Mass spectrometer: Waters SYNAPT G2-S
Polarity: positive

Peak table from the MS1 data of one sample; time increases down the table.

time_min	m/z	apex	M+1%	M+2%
12.82	870.654	6.6e2	-	-
12.82	621.364	6.3e2	-	-
12.82	656.585	4.1e2	49	-
12.82	399.251	3.9e2	-	-
12.83	996.755	2.4e3	56	16
12.83	686.554	9.2e2	56	-
12.83	691.496	6.3e2	62	-
12.83	738.576	6.3e2	-	-
12.83	656.547	4.1e2	-	-
12.85	520.414	6.1e2	-	-
12.85	561.361	5.1e2	-	-
12.85	226.216	4.2e2	-	-
12.85	787.575	4.2e2	-	-
12.85	738.660	4.0e2	-	-
12.87	383.316	7.0e3	28	-
12.87	1075.836	4.2e3	77	27
12.87	1091.810	3.2e3	71	-
12.87	927.716	7.9e2	-	-
12.87	482.456	7.6e2	-	-
12.87	783.609	3.9e2	-	-
12.87	761.556	3.9e2	-	-
12.89	967.720	5.4e2	-	-
12.89	839.289	4.1e2	-	-
12.90	539.379	7.6e2	-	-
12.90	909.797	5.5e2	-	-
12.90	572.490	5.4e2	-	-
12.90	354.285	4.8e2	-	-
12.90	701.528	4.2e2	-	-
12.93	813.598	9.1e2	64	-
12.93	771.562	4.7e2	-	-
12.95	952.729	2.9e3	59	20
12.95	973.657	5.8e2	72	-
12.95	731.577	5.8e2	-	-
12.95	785.565	4.6e2	64	-
12.95	927.725	3.9e2	86	-
12.97	908.703	3.1e3	59	21
12.97	816.590	9.2e2	54	-
12.97	811.583	6.9e2	-	-
12.97	930.634	6.3e2	-	-
12.97	812.588	6.2e2	-	-
12.97	694.545	5.3e2	-	-
12.97	790.653	4.8e2	54	-
12.97	774.546	4.8e2	-	-
12.97	797.624	4.2e2	-	-
12.97	817.585	4.1e2	-	-
12.97	927.708	4.0e2	-	-
12.97	817.622	3.8e2	-	-
12.97	804.613	3.8e2	-	-
12.98	882.688	1.7e3	49	21
12.98	682.511	7.0e2	-	-
12.98	787.583	6.5e2	74	-
12.98	677.475	5.6e2	-	-
12.98	761.572	4.9e2	-	-
12.98	557.408	4.5e2	-	-
13.00	601.436	6.0e2	-	-
13.00	865.682	5.5e2	-	-
13.00	550.348	5.1e2	-	-
13.00	665.385	4.6e2	-	-
13.00	838.649	4.3e2	-	-
13.00	236.166	3.8e2	-	-
13.02	838.662	1.0e3	47	-
13.02	533.310	9.2e2	-	-
13.02	171.149	8.4e2	-	-
13.02	795.607	5.4e2	-	-
13.02	809.610	4.1e2	-	-
13.02	337.105	4.1e2	-	-
13.03	792.589	7.1e2	-	-
13.03	929.631	6.7e2	-	-
13.03	910.721	4.8e2	-	-
13.03	811.592	4.4e2	-	-
13.03	571.272	3.9e2	-	-
13.05	124.087	2.4e3	-	-
13.05	640.590	5.9e2	-	-
13.05	164.128	4.9e2	-	-
13.07	131.064	3.1e3	-	-
13.07	149.074	8.2e2	-	-
13.07	159.059	7.8e2	-	-
13.07	240.232	7.4e2	-	-
13.07	150.113	7.2e2	-	-
13.07	187.144	6.9e2	-	-
13.07	483.220	6.4e2	-	-
13.07	527.245	4.8e2	-	-
13.07	230.140	4.7e2	-	-
13.07	148.088	4.6e2	-	-
13.09	255.219	3.3e3	-	-
13.09	199.004	1.8e3	-	-
13.09	130.967	1.2e3	-	-
13.09	194.118	9.0e2	-	-
13.09	132.965	6.0e2	-	-
13.09	171.993	5.2e2	-	-
13.09	165.113	4.9e2	-	-
13.10	244.867	6.8e3	-	-
13.10	139.988	5.6e3	-	-
13.10	250.859	5.6e3	-	-
13.10	506.777	4.7e3	-	-
13.10	245.866	3.9e3	-	-
13.10	122.964	3.6e3	-	-
13.10	100.957	3.0e3	-	-
13.10	186.900	2.9e3	-	-
13.10	287.889	2.8e3	-	-
